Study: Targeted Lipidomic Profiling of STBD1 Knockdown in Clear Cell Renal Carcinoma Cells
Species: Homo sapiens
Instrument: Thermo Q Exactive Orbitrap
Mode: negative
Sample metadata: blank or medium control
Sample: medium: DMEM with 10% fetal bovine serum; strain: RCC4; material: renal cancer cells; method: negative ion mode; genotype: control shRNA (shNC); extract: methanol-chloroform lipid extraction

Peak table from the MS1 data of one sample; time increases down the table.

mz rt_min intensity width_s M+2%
600.782 0.94 3.0e4 11 -
448.831 0.94 2.7e4 8 -
299.187 0.94 2.6e4 11 -
297.207 0.94 1.8e4 19 -
250.981 0.94 1.3e4 31 -
511.128 0.97 1.1e5 8 -
903.376 0.97 1.1e5 8 -
270.208 0.97 1.1e5 6 -
348.896 0.97 1.1e5 13 -
960.301 0.97 1.1e5 8 -
253.144 0.97 1.0e5 8 -
512.114 0.97 9.1e4 8 -
500.845 0.97 8.9e4 10 -
311.202 0.97 8.6e4 10 -
892.313 0.97 8.4e4 7 -
377.234 0.97 8.2e4 8 -
229.144 0.97 7.7e4 11 -
351.218 0.97 7.7e4 8 -
353.233 0.97 7.2e4 6 -
410.222 0.97 6.7e4 6 -
529.117 0.97 6.7e4 10 -
510.218 0.97 5.7e4 8 -
432.857 0.97 5.2e4 10 -
213.113 0.97 4.7e4 24 -
311.223 0.97 4.7e4 18 -
364.870 0.97 4.5e4 8 -
221.082 0.97 4.3e4 6 -
395.244 0.97 4.2e4 6 -
375.218 0.97 3.9e4 8 -
355.158 0.97 3.7e4 10 -
277.145 0.97 3.4e4 6 -
408.214 0.97 3.4e4 10 -
335.223 0.97 3.4e4 7 -
626.790 0.97 3.3e4 6 -
327.218 0.97 3.2e4 11 -
490.816 0.97 3.2e4 8 -
255.160 0.97 3.2e4 11 -
511.108 0.97 2.9e4 6 -
217.144 0.97 2.9e4 10 -
273.128 0.97 2.8e4 8 -
209.118 0.97 2.7e4 8 -
256.192 0.97 2.7e4 8 -
432.279 0.97 2.6e4 13 -
574.778 0.97 2.5e4 6 -
297.171 0.97 2.4e4 10 -
636.128 0.97 2.4e4 6 -
338.867 0.97 2.4e4 8 -
406.855 0.97 2.3e4 8 -
486.869 0.97 2.2e4 11 -
267.160 0.97 2.2e4 15 -
405.266 0.97 2.1e4 10 -
225.149 0.97 2.1e4 18 -
258.182 0.97 2.1e4 10 -
512.199 0.97 2.0e4 6 -
387.964 0.97 1.8e4 13 -
287.223 0.97 1.8e4 8 -
462.876 0.97 1.6e4 11 -
239.165 0.97 1.1e4 43 -
313.239 1.00 8.7e4 13 -
297.153 1.00 8.6e4 8 -
333.135 1.00 8.6e4 8 -
223.134 1.00 8.4e4 8 -
428.208 1.00 8.3e4 10 -
243.160 1.00 8.0e4 10 -
416.211 1.00 7.9e4 6 -
223.028 1.00 5.6e4 16 -
285.207 1.00 5.3e4 13 -
394.891 1.00 4.8e4 8 -
412.865 1.00 4.4e4 10 -
359.223 1.00 4.1e4 7 -
642.081 1.00 4.0e4 8 -
339.218 1.00 3.8e4 10 -
240.813 1.00 3.6e4 15 -
448.307 1.00 3.0e4 15 -
269.176 1.00 2.7e4 18 -
361.239 1.00 2.7e4 10 -
560.799 1.00 2.4e4 13 -
598.849 1.00 2.3e4 11 -
243.196 1.00 2.2e4 16 -
530.863 1.00 2.0e4 18 -
614.826 1.00 1.8e4 10 -
227.165 1.00 1.8e4 21 -
344.878 1.00 1.6e4 8 -
283.265 1.00 1.6e4 55 -
457.318 1.00 1.3e4 29 -
626.107 1.02 6.6e4 10 -
548.091 1.02 5.2e4 11 -
211.134 1.02 4.8e4 15 -
242.943 1.02 4.1e4 10 -
328.904 1.02 4.1e4 11 -
475.141 1.02 3.7e4 6 -
378.919 1.02 3.2e4 8 -
383.982 1.02 3.0e4 8 -
207.931 1.02 2.7e4 10 -
299.223 1.02 2.6e4 13 -
309.207 1.02 2.5e4 10 -
463.087 1.02 2.2e4 11 -
510.796 1.02 1.8e4 8 -
338.946 1.05 1.1e5 16 13
212.910 1.05 7.4e4 24 -
